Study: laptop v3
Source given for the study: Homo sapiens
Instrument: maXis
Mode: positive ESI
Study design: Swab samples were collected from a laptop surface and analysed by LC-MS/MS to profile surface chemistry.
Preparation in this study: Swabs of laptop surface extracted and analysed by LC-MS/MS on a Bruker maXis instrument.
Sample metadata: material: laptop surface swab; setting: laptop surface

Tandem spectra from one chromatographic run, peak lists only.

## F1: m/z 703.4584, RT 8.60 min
m_z = np.array([108.0851,123.0173,179.9746,226.9536,265.9678,289.1032,362.9235,417.2266,430.9064,446.2575,450.2922,488.9301,495.2615,498.7714,520.0535,551.3361,555.4034,614.6314,635.1159,639.4670,663.4554,668.9503,669.4663,669.6541,669.9658,670.4719,670.9672,681.4874,681.7225,695.4184,699.3307,699.4533,700.5038,700.8120,701.4985,701.6826])
RelativeIntensity = np.array([5,5,5,30,5,5,7,9,6,6,6,5,7,5,4,7,5,5,5,6,11,6,100,4,62,36,16,6,4,5,4,5,13,6,48,5])

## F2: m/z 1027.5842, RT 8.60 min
m_z = np.array([59.9005,105.0716,121.1256,158.9707,193.1236,203.0671,226.9515,236.9901,246.0227,247.1406,265.9638,286.9904,362.2496,363.2118,365.1364,365.2169,366.1401,367.2056,369.2837,403.2460,445.1672,486.3524,501.3061,645.3957,685.4298,686.4401,687.4380,717.4869,855.6534,887.5298,903.2507,922.1325,978.6368,1023.6917,1024.7449,1025.7086])
RelativeIntensity = np.array([5,5,4,5,4,4,9,4,4,5,9,4,6,7,100,4,29,8,4,5,4,4,5,5,35,10,10,4,5,5,4,4,4,4,6,8])

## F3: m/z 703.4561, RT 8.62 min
m_z = np.array([158.9634,226.9509,254.1550,265.9573,279.1584,317.1696,344.4252,362.9263,366.1399,388.3029,417.2277,418.2262,430.9144,445.2525,446.4018,498.8985,502.6741,503.8251,551.3238,551.3779,632.4779,635.3869,663.4545,669.1047,669.4662,669.9683,670.4656,670.9719,671.0212,699.4678,700.1224,700.4846,700.5421,700.8124,701.4962,701.7916])
RelativeIntensity = np.array([9,35,5,7,5,7,6,19,5,5,10,9,11,6,6,8,6,5,10,6,6,5,6,7,100,92,28,15,8,12,8,9,11,6,61,6])

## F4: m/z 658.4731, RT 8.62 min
m_z = np.array([151.0742,173.1545,179.1087,226.9549,231.1952,243.1741,276.1927,331.2095,345.1955,375.2130,375.2539,399.2195,401.2300,402.2338,402.2763,403.2376,411.3608,412.3572,427.3055,445.2807,477.3736,495.2612,551.3214,607.3879,607.4241,622.6542,625.4858,646.3714,654.9439,655.4547,655.5266,655.9319,656.4244,656.4727,656.9199,658.4757])
RelativeIntensity = np.array([5,14,6,6,5,5,5,6,5,6,8,5,100,48,6,17,8,6,6,4,6,6,9,8,6,5,6,5,10,13,5,7,5,8,7,62])

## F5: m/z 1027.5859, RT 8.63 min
m_z = np.array([218.9156,226.9492,259.2078,289.0763,357.2735,363.2500,365.1381,366.1423,377.2307,402.9449,453.2850,554.9118,685.4297,686.4399,743.4188,785.5649,888.6325,957.7175,1023.7142,1025.7083])
RelativeIntensity = np.array([4,6,4,5,6,6,100,32,5,4,6,4,15,10,4,7,4,5,4,5])

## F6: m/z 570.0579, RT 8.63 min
m_z = np.array([104.9942,119.9685,158.9655,160.9638,182.0508,226.9528,229.0104,255.2435,261.1098,263.1575,280.9788,291.1852,299.1638,301.1828,317.1772,325.2076,380.3308,501.3597,525.6010,545.4293,563.4796,567.3867,567.4296,568.3236,568.3818,568.4469,570.0558])
RelativeIntensity = np.array([15,12,22,11,11,31,10,11,13,10,11,16,11,10,11,10,12,10,11,15,11,10,12,13,13,11,100])

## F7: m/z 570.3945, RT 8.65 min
m_z = np.array([127.0708,159.0017,159.1196,163.0365,165.1226,173.1365,226.9495,267.1464,269.1817,275.1523,289.2044,291.1573,291.1925,294.9383,308.1485,313.1887,317.1851,332.2377,344.3325,381.7199,395.3771,434.4078,501.3842,503.4228,505.3925,519.1057,565.2787,566.2437,566.9205,567.4028,567.4854,570.3940])
RelativeIntensity = np.array([9,8,9,7,9,11,7,9,7,8,8,8,8,7,8,7,7,10,9,10,10,8,9,7,9,10,7,8,11,13,11,100])

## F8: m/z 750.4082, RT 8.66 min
m_z = np.array([147.1110,205.1010,249.0919,265.9549,291.2133,315.0672,317.0399,331.1520,450.3467,452.2604,470.3172,471.1555,471.3011,473.1678,478.3047,487.1779,614.3500,653.3200,669.4731,672.8708,685.4446,686.4359,693.3431,694.3513,709.3807,710.3819,711.3809,712.3875,712.6238,726.4820,730.1642,746.8564,747.5060,747.5176,748.5129,748.7493])
RelativeIntensity = np.array([14,15,13,13,13,14,14,13,15,17,14,21,15,14,14,13,14,16,15,14,42,15,25,23,100,67,74,39,13,14,13,14,20,27,48,14])

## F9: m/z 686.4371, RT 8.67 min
m_z = np.array([164.9199,191.1169,196.1892,203.1311,226.9539,235.1781,239.0147,249.1076,313.1826,314.1783,321.9521,331.1741,342.2140,344.2070,345.2017,359.1678,399.2177,401.2326,402.2301,403.2470,427.2357,429.2556,430.2681,431.2739,433.2854,529.4232,616.5206,621.4641,667.6813,682.0684,683.4788,684.4777,686.4401])
RelativeIntensity = np.array([4,4,4,4,3,4,4,7,5,5,4,3,5,4,6,4,4,44,18,8,4,14,4,4,5,3,3,5,4,4,7,4,100])

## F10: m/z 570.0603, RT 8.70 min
m_z = np.array([159.9760,164.9233,197.9758,223.8752,226.9488,227.0244,257.1210,261.1493,283.0488,287.1687,289.1874,291.1895,294.9443,301.1788,301.2030,313.1842,315.2055,343.2299,362.9198,411.3665,435.4072,460.0026,537.3729,547.0179,566.8399,566.9062,567.3811,567.4370,568.1948,568.3275,570.0583])
RelativeIntensity = np.array([10,14,8,8,35,9,8,16,11,12,9,17,10,9,9,9,8,8,19,8,8,9,10,10,13,9,8,8,8,9,100])

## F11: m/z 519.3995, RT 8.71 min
m_z = np.array([96.0130,109.0983,124.0890,133.1056,139.1351,158.1199,159.1167,167.1292,193.2088,196.0190,196.1443,215.7848,226.9544,239.0511,263.1615,264.1662,265.1637,271.3224,293.1740,393.3020,471.4253,516.3820,517.3713,519.4041])
RelativeIntensity = np.array([5,4,4,5,5,4,4,8,5,4,4,5,5,5,100,19,4,5,5,4,4,4,5,16])

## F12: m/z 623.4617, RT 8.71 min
m_z = np.array([64.9940,93.0818,123.0765,129.9878,133.1056,143.9446,157.1064,161.1362,162.1360,173.1335,183.1008,195.0985,198.9756,211.0933,226.1627,247.1743,259.2390,269.0213,297.2810,300.9885,315.1619,318.1768,318.3436,341.1583,343.2036,353.1737,433.3517,541.3390,553.3847,555.2614,564.6395,619.7577,620.4572,621.4469,621.9329,623.4591])
RelativeIntensity = np.array([10,9,10,10,8,9,9,11,8,8,8,8,10,19,9,10,8,8,9,8,8,8,9,8,8,11,8,8,12,8,8,9,28,100,9,54])

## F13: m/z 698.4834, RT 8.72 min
m_z = np.array([226.9534,239.1249,265.1507,289.8027,307.9699,339.2217,361.2191,362.9204,396.3722,401.2292,415.2165,417.2191,417.3311,418.2401,430.9109,509.9301,517.9092,533.8145,543.4045,561.8834,599.4319,629.4665,631.4921,633.4535,673.4061,675.7836,678.4468,679.1929,694.9297,695.4703,695.5181,695.7855,696.1089,696.4729,696.9666,698.4847])
RelativeIntensity = np.array([32,13,16,8,8,8,8,9,9,11,17,27,8,14,20,8,8,9,8,9,11,10,11,11,8,9,8,9,8,15,17,10,8,22,9,100])

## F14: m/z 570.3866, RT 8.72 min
m_z = np.array([77.9774,91.9819,135.1183,158.9645,175.0331,191.1303,215.1864,226.9494,226.9859,261.1394,283.9524,285.1372,287.1561,287.2255,289.1396,289.1758,289.2140,295.9008,299.1567,301.1956,309.9482,315.1866,317.1710,357.2364,486.8380,487.3163,505.3708,526.5206,549.6619,552.1169,561.8550,567.4439,570.3947])
RelativeIntensity = np.array([13,10,11,10,9,12,11,27,14,11,9,9,10,10,12,16,14,18,9,9,10,18,18,9,11,9,10,12,9,12,9,11,100])

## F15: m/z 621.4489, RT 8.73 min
m_z = np.array([137.1346,147.0799,148.1163,149.0981,157.1015,164.9260,167.1087,169.9536,196.1138,211.0915,212.0959,212.8244,215.0786,226.9459,266.1297,281.2048,295.1251,307.1513,311.2998,315.1586,317.1811,321.1921,340.3546,341.1676,341.2063,362.2386,369.2008,377.2839,411.3620,433.3393,434.3550,553.4030,588.8415,618.4847,619.4535,621.4484])
RelativeIntensity = np.array([2,2,2,2,3,5,2,2,2,6,4,2,3,3,3,2,2,3,2,4,3,3,2,3,3,2,3,3,3,8,2,2,2,3,6,100])

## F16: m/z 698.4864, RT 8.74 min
m_z = np.array([137.1043,158.9612,226.9498,253.1693,259.1591,274.2028,301.1716,317.1808,362.9211,416.2445,417.2304,418.2308,430.9084,445.2605,445.2968,568.3696,577.3795,629.1849,647.3864,671.3543,679.4577,681.9429,686.8538,690.5016,695.5359,696.4577,696.4977,696.6179,696.7864,698.4825])
RelativeIntensity = np.array([3,3,10,2,2,2,2,2,3,2,6,3,3,2,2,3,2,2,2,3,3,2,3,2,3,4,6,3,3,100])

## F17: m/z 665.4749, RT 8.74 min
m_z = np.array([107.0209,161.0517,174.9990,204.1118,259.0991,283.2669,312.2950,317.1721,320.1843,323.1874,327.1030,340.2593,341.1695,390.2204,406.2678,408.2261,413.2632,431.4200,441.2018,455.3819,495.1353,495.2625,495.3256,523.3454,571.8262,592.4759,601.5034,621.4524,622.5286,662.5180,663.4637,663.5524,665.4731])
RelativeIntensity = np.array([13,14,15,23,15,13,14,18,14,13,13,15,13,13,13,17,17,13,14,13,14,13,14,13,14,13,13,14,15,13,32,58,100])

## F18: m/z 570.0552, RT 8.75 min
m_z = np.array([160.9785,187.0832,219.1132,226.9484,227.9518,233.1572,237.7893,249.2422,254.1923,270.2413,291.2106,315.1892,317.1609,333.9576,368.0058,379.1324,379.2253,393.9138,436.2536,503.4445,512.3132,566.8814,568.4448,570.0592])
RelativeIntensity = np.array([8,8,8,27,7,8,9,9,10,8,8,8,8,9,8,8,8,8,9,11,10,9,10,100])

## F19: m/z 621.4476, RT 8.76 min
m_z = np.array([90.9890,91.9513,135.1182,137.1065,151.1152,157.1038,158.9715,172.1223,174.1817,189.1368,210.0944,211.0948,226.9588,228.1287,257.1842,277.1529,283.1754,285.0222,304.1916,307.1642,310.1057,311.2941,336.1740,345.2400,346.2087,352.0833,358.3948,362.2351,364.2082,433.3412,573.3911,586.3922,617.6010,618.4406,619.4626,621.4491])
RelativeIntensity = np.array([3,6,4,4,4,4,4,3,3,5,4,10,5,4,4,4,3,3,4,4,4,4,3,4,4,4,4,6,4,4,4,3,3,4,26,100])

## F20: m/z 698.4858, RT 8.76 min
m_z = np.array([90.9738,158.9655,226.9507,259.1653,301.1368,305.2816,311.2920,362.9261,365.1385,401.9062,403.2624,411.3455,417.2336,430.9132,437.3213,445.2518,463.5184,577.2737,589.1160,661.9577,681.7137,691.3425,695.5052,695.5319,695.6313,696.4492,696.4925,696.5646,698.4850])
RelativeIntensity = np.array([1,2,2,1,1,1,2,2,1,1,2,2,3,2,1,2,1,1,1,1,1,2,2,2,2,1,2,1,100])

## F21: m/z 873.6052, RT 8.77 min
m_z = np.array([137.0553,226.9510,283.0114,292.9254,333.9318,353.1550,356.9770,362.9186,401.9372,430.9165,431.3782,469.9203,490.1121,537.9276,566.8838,582.4166,603.4427,613.4174,615.4432,764.5525,765.5792,804.8489,812.5964,814.4965,820.2557,843.5909,844.0876,844.5900,844.7954,869.6082,869.7178,870.6205,870.9007,871.3737,871.6454,873.5976])
RelativeIntensity = np.array([9,30,9,9,9,9,8,8,19,18,9,10,9,10,9,9,12,8,12,19,15,10,8,9,8,37,36,14,10,19,12,20,14,11,46,100])

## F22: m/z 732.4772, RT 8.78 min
m_z = np.array([134.1054,158.9644,172.1093,176.9959,197.9782,287.1816,335.2177,345.0110,362.9249,378.2265,385.3369,418.2371,419.2449,553.4071,563.3523,669.3405,687.1242,688.4123,697.4763,698.4838,698.9013,698.9885,699.4902,699.9800,700.4826,706.8371,710.8184,713.4665,714.7046,718.9692,719.9187,723.6959,729.2164,729.5261,729.7535,730.5210])
RelativeIntensity = np.array([9,15,8,10,8,9,8,8,10,9,8,13,8,9,8,9,9,16,8,100,10,70,33,12,10,9,8,8,10,9,9,12,9,37,10,24])

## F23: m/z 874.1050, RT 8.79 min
m_z = np.array([96.9545,226.9519,265.9593,290.1480,333.2018,365.1347,380.2480,423.1861,430.9144,445.2737,453.2961,459.3497,469.9195,533.4263,574.4678,593.4098,615.4130,687.1085,715.5714,729.8287,734.8981,764.5623,766.4589,809.3516,821.2926,843.5830,844.0927,854.2487,855.1846,855.8768,869.6381,870.5818,870.6408,870.8916,871.6140,874.1023])
RelativeIntensity = np.array([12,25,32,10,11,12,12,11,16,11,10,10,17,11,12,10,14,13,11,10,11,21,12,15,11,67,69,12,13,11,20,24,23,14,40,100])

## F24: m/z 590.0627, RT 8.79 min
m_z = np.array([129.9810,218.9172,226.9409,233.1145,265.9567,298.2760,303.2018,304.1673,305.1721,306.1787,313.2654,315.1689,319.1788,331.1902,347.2151,348.2282,350.2163,443.3528,453.2918,511.2735,522.3036,546.5936,570.0580,570.3882,573.5102,574.0485,586.9268,587.1243,587.4349,587.8869,587.9266,588.3910,588.4359,588.4822,590.0632])
RelativeIntensity = np.array([10,11,11,11,13,12,12,11,16,13,11,10,11,10,11,10,10,13,10,10,10,10,11,24,10,14,14,10,16,15,13,14,16,14,100])

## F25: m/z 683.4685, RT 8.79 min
m_z = np.array([173.1527,203.9005,226.9524,227.9605,267.1209,268.1165,269.1321,350.2275,354.1909,399.2112,401.2299,402.2340,403.2414,425.1601,429.2545,503.3369,526.2878,562.6660,599.8505,618.4893,619.4830,657.4273,661.9423,680.4919,680.5286,681.4626,681.5087,681.7883,683.4738])
RelativeIntensity = np.array([9,6,8,8,14,11,7,9,6,6,75,26,9,6,12,7,8,7,7,8,12,7,6,14,10,15,8,7,100])

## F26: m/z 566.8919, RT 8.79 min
m_z = np.array([90.9719,129.9878,155.8029,160.0512,164.9204,226.8929,226.9506,265.9543,265.9770,277.1741,283.0416,295.1388,299.1662,310.2108,337.1044,362.9216,362.9507,396.3167,415.2872,431.1924,497.3143,532.3405,551.6309,563.4299,563.5106,563.7325,564.0300,564.4306,564.8993])
RelativeIntensity = np.array([11,11,15,16,13,11,100,13,11,12,13,12,12,16,24,33,19,14,11,12,13,11,11,33,11,13,14,31,13])

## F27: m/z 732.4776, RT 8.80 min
m_z = np.array([226.9552,251.1200,362.9308,368.4065,448.2933,475.2891,514.9677,515.6268,617.6559,642.3567,689.4263,693.1116,695.7003,695.9363,696.9438,697.4689,697.8577,697.9831,698.4880,698.9875,699.0691,699.1230,699.4240,699.4906,699.9833,700.5021,716.2213,719.0020,729.4681,729.5261,729.8067,730.1683,730.5280,730.8046])
RelativeIntensity = np.array([14,8,7,6,6,8,6,6,6,7,7,9,7,6,6,7,6,7,100,66,9,6,8,28,25,8,6,6,8,23,8,7,14,10])

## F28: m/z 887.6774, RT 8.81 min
m_z = np.array([129.9932,226.9505,227.1239,243.9400,265.9599,291.1993,300.1889,300.8887,326.8261,391.2070,403.2414,413.2558,414.1861,419.2419,429.2543,511.2785,571.3503,588.1227,601.3408,603.0748,611.3846,614.4063,629.3922,631.4164,632.4046,633.4410,709.4996,777.4938,806.0914,812.5179,857.5889,859.8208,884.6138,885.6315,885.9301,887.6735])
RelativeIntensity = np.array([9,7,7,11,9,12,8,8,7,12,8,9,7,8,8,9,9,9,7,8,7,9,18,17,11,10,7,7,7,8,7,7,13,19,10,100])

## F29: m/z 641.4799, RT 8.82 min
m_z = np.array([94.0513,105.0734,113.0995,129.9826,210.0918,234.2029,235.0936,236.9885,253.9800,283.2460,303.1523,315.1550,329.2257,333.1658,343.2185,345.1960,359.2213,361.1960,361.2316,362.2350,371.2440,373.7733,383.2194,385.2323,386.2491,387.2055,387.2388,388.2118,388.2709,389.2183,489.3953,503.3240,576.4290,576.4815,577.4484,641.4832])
RelativeIntensity = np.array([9,10,12,10,11,9,9,11,10,10,9,14,12,9,14,16,13,9,10,13,13,9,14,100,13,14,11,9,11,15,10,12,9,9,11,33])

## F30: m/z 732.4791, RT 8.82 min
m_z = np.array([226.9535,243.9339,329.2538,402.2417,418.2242,447.2731,546.6688,599.3957,667.4906,686.7864,691.8925,698.4876,698.5640,698.6198,698.6951,698.7917,698.9873,699.1776,699.4898,699.9883,701.1967,706.4892,707.7860,709.4681,710.8229,711.4611,713.2148,714.8438,715.7095,715.9768,728.9871,729.5254,730.0258,730.1486,730.5322])
RelativeIntensity = np.array([12,6,6,6,6,7,6,6,6,6,6,100,9,11,6,6,87,9,60,12,7,11,12,7,6,9,6,7,6,6,6,30,7,7,10])

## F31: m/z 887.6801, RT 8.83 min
m_z = np.array([149.0569,158.9840,164.9223,170.1014,172.0887,198.0904,226.9541,263.1278,265.9641,345.1962,401.2493,438.7202,444.2816,451.2710,474.4530,545.4095,594.3653,601.3085,601.4517,603.3474,611.3926,617.4173,627.3818,629.4079,630.4178,631.4141,632.4243,633.3871,755.5107,769.5759,874.0195,883.6208,883.6766,884.6576,885.6262,887.6795])
RelativeIntensity = np.array([7,6,9,7,7,6,21,6,10,9,6,6,7,7,7,6,6,9,8,11,7,9,8,21,7,12,9,7,7,8,6,11,9,22,26,100])

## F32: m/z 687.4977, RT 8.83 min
m_z = np.array([115.1118,164.9216,173.1559,214.1509,226.9471,243.1736,265.9543,271.9193,305.2139,313.1884,343.2260,362.9476,399.2084,401.2294,401.3090,403.2478,405.2454,429.2757,430.2645,431.2770,474.5786,485.3560,486.3560,601.4487,615.8783,620.4802,628.9043,655.9351,661.4442,683.4548,683.6049,683.9699,684.4750,684.9463,685.4348,685.4969])
RelativeIntensity = np.array([25,16,16,13,15,11,16,12,13,13,14,13,14,39,13,24,14,32,17,25,12,12,12,11,12,13,12,12,11,15,14,22,36,20,100,58])

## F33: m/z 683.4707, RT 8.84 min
m_z = np.array([46.0281,173.1525,193.1150,225.1175,226.9512,231.1966,265.9631,271.1147,338.2047,339.2478,360.2197,361.7196,365.1323,401.1537,401.2196,401.2625,402.2247,403.2520,429.2547,431.2526,436.2662,459.3457,580.3843,613.4739,617.4625,619.4588,619.5047,657.7546,680.1320,680.4879,680.5173,681.4676,681.5541,681.9572,683.4709])
RelativeIntensity = np.array([11,13,13,11,17,14,16,12,14,11,11,11,21,11,46,11,15,17,16,13,12,12,11,13,11,12,13,11,12,12,15,43,18,14,100])

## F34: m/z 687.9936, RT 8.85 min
m_z = np.array([115.1123,131.9405,173.1579,185.1355,214.1535,239.0268,265.9610,271.9200,401.2338,402.2322,403.2433,404.2409,405.2592,406.2448,429.2598,431.2758,485.3549,512.3360,543.3953,561.3845,646.1730,663.9249,668.1308,683.9492,684.4750,684.5446,685.2031,685.4401,685.4891,685.7290,685.7672,685.9534,686.0054,686.0486,686.1317,686.4424])
RelativeIntensity = np.array([27,15,23,40,19,14,34,14,37,19,50,15,29,15,23,20,17,14,21,15,15,15,19,19,28,20,16,96,100,15,14,14,29,15,19,84])

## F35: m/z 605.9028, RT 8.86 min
m_z = np.array([129.9902,152.9200,158.9690,160.1143,197.9748,226.9480,227.9557,232.7688,262.1064,265.9605,277.1117,291.1656,299.2767,307.1848,309.1649,317.1636,319.1847,320.1965,335.2454,347.2160,349.2314,354.1952,365.1410,405.2706,421.7684,469.9185,486.5535,517.0188,570.7761,591.5521,602.4056,602.4533,603.4566,603.9125,604.0620,604.3951])
RelativeIntensity = np.array([10,11,19,11,23,38,13,14,11,52,12,10,12,21,11,11,55,20,10,21,11,14,26,11,10,12,11,11,16,11,10,20,100,11,13,16])

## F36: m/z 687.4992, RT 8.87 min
m_z = np.array([173.1525,174.1573,176.9035,214.1578,226.9495,231.1940,243.1704,247.1370,268.3077,311.2096,363.7391,373.1969,403.2414,404.2506,405.2596,429.2669,430.2618,431.2787,431.3259,554.9807,619.4761,657.4077,663.4332,671.4832,671.6172,677.0186,678.8359,683.4635,683.9677,684.4637,684.5247,684.9478,685.1790,685.4363,685.5009,687.5064])
RelativeIntensity = np.array([52,20,14,27,36,13,14,14,15,14,14,20,26,20,29,39,14,45,13,14,18,13,13,22,19,13,13,17,14,26,22,18,15,95,75,100])

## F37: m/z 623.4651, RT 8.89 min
m_z = np.array([111.0806,123.1187,129.9895,143.1372,159.1153,161.1326,175.1518,185.1464,198.8161,199.9139,209.0872,211.0937,212.0975,213.1119,214.0739,215.1751,239.1745,247.2498,256.2194,274.0549,281.1617,293.1745,327.3084,329.2223,341.2036,364.2142,389.9891,395.3684,396.3701,605.4479,619.4964,620.4937,620.5858,621.4541,623.4655])
RelativeIntensity = np.array([8,8,9,8,15,8,8,6,7,7,9,100,15,7,7,6,7,11,7,7,7,7,10,6,15,7,6,31,19,9,7,8,6,21,80])

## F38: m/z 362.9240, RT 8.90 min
m_z = np.array([51.9407,102.0824,105.0715,144.0355,158.9646,163.0593,166.0745,184.1170,189.0496,190.0133,193.0847,203.1037,226.7676,226.9500,227.2560,243.1001,244.0987,247.2717,252.1139,275.1687,281.7656,281.8156,293.1473,294.9272,311.7649,315.2048,316.2648,317.1673,319.1891,319.2140,323.1591,330.8978,360.2313,360.3181,361.2282,361.2599])
RelativeIntensity = np.array([16,19,26,17,95,20,19,24,15,14,21,20,21,100,21,28,25,22,18,17,27,14,19,14,19,20,27,14,18,19,21,25,20,15,20,19])

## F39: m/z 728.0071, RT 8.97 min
m_z = np.array([132.9912,144.0762,243.1770,249.0011,262.2525,263.2560,302.9763,323.1952,337.1054,415.2114,429.2922,445.2637,528.5189,546.5151,546.5493,594.4627,609.4019,617.5287,661.4342,685.4352,686.4351,693.1810,696.1895,705.1642,706.4725,706.8234,707.8071,708.5778,709.5779,723.7195,724.5105,724.5839,725.5300,726.0027,726.4994,728.0081])
RelativeIntensity = np.array([9,10,10,10,38,15,9,9,11,9,9,14,12,17,10,13,10,10,13,23,14,11,10,11,10,13,10,17,15,11,11,22,34,13,63,100])

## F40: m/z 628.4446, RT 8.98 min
m_z = np.array([126.9432,133.1013,201.1617,218.0023,218.9164,226.9499,227.9492,298.1498,311.0493,317.1736,318.1741,318.9372,341.2107,343.1861,345.1966,352.9131,359.2311,369.2436,371.2103,373.2706,489.3919,533.7838,562.4749,563.4581,605.9656,609.0583,609.4412,609.7561,625.4420,625.4938,626.2964,626.4894,626.8190,628.4356])
RelativeIntensity = np.array([11,10,12,11,12,18,11,10,11,17,10,10,10,10,17,11,10,11,12,12,14,10,16,16,11,13,11,11,30,11,15,19,14,100])
